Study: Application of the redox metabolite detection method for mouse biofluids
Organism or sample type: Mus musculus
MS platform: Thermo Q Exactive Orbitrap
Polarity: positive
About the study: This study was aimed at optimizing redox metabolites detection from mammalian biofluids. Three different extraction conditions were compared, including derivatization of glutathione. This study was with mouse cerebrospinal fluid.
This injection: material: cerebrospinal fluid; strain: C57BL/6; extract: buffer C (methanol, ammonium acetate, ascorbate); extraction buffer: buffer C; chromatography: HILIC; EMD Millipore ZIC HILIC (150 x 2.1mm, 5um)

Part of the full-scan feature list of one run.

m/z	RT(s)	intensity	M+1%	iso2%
122.096	367	2.4e4	-	-
127.112	367	2.1e4	-	-
135.080	369	3.6e4	-	-
155.054	369	3.6e4	-	-
156.987	370	6.8e4	-	-
299.085	370	3.4e4	-	-
183.061	370	2.9e4	-	-
188.129	370	2.5e4	-	-
239.128	370	2.5e4	-	-
300.068	370	1.9e4	-	-
212.164	370	1.9e4	-	-
144.987	372	5.4e4	-	-
74.099	372	4.3e4	-	-
138.076	372	3.6e4	-	-
143.107	372	3.0e4	-	-
220.177	372	2.3e4	-	-
172.141	372	2.1e4	-	-
557.246	373	2.3e4	-	-
222.055	375	3.3e4	-	-
234.982	376	3.6e4	-	-
426.209	376	2.7e4	-	-
172.108	378	4.6e4	-	-
134.118	378	4.1e4	-	-
279.046	378	3.7e4	-	-
360.977	378	3.4e4	-	-
204.100	378	3.2e4	-	-
211.169	378	3.0e4	-	-
422.383	378	2.9e4	-	-
334.338	378	2.5e4	-	-
252.159	378	2.4e4	-	-
496.420	378	2.4e4	-	-
182.190	379	1.1e5	-	-
140.002	379	7.9e4	-	-
170.165	379	7.7e4	-	-
162.998	379	5.9e4	-	-
142.035	379	5.2e4	-	-
432.996	379	5.1e4	-	-
129.139	379	5.0e4	-	-
214.191	379	4.2e4	-	-
160.181	379	4.2e4	-	-
186.160	379	3.2e4	-	-
752.513	379	2.9e4	-	-
202.071	379	2.6e4	-	-
220.182	379	2.5e4	-	-
665.465	379	2.5e4	-	-
284.206	379	2.5e4	-	-
319.284	379	2.3e4	-	-
203.093	381	4.5e4	-	-
186.095	381	3.6e4	-	-
206.101	381	3.6e4	-	-
848.766	381	2.8e4	-	-
759.221	381	2.7e4	-	-
118.068	381	2.5e4	-	-
126.066	381	2.2e4	-	-
186.040	382	1.3e5	-	-
219.097	382	1.3e5	-	-
319.051	382	1.1e5	-	-
218.066	382	7.1e4	-	-
295.053	382	6.2e4	-	-
241.079	382	5.0e4	-	-
341.047	382	4.8e4	-	-
143.118	382	4.6e4	-	-
124.024	382	4.3e4	-	-
141.091	382	3.8e4	-	-
158.012	382	3.6e4	-	-
261.071	382	3.5e4	-	-
128.071	382	3.4e4	-	-
198.087	382	3.2e4	-	-
267.058	382	3.1e4	-	-
278.268	382	3.0e4	-	-
199.105	382	2.9e4	-	-
260.076	382	2.9e4	-	-
270.315	382	2.8e4	-	-
154.050	384	1.4e5	-	-
319.065	384	1.2e5	-	-
164.092	384	9.8e4	-	-
127.050	384	9.7e4	-	-
213.087	384	9.3e4	-	-
378.114	384	8.6e4	-	-
201.087	384	8.2e4	-	-
364.123	384	7.6e4	-	-
453.234	384	7.4e4	-	-
317.035	384	6.2e4	-	-
187.071	384	5.9e4	-	-
126.055	384	5.4e4	-	-
203.066	384	4.4e4	-	-
271.092	384	4.3e4	-	-
230.066	384	4.3e4	-	-
259.092	384	4.0e4	-	-
362.211	384	3.2e4	-	-
162.076	384	2.8e4	-	-
306.300	384	2.8e4	-	-
287.221	384	2.4e4	-	-
250.051	384	2.3e4	-	-
464.144	384	2.2e4	-	-
234.144	385	1.3e5	-	-
276.071	385	1.3e5	-	-
171.076	385	1.2e5	-	-
109.063	385	1.2e5	-	-
142.097	385	1.0e5	-	-
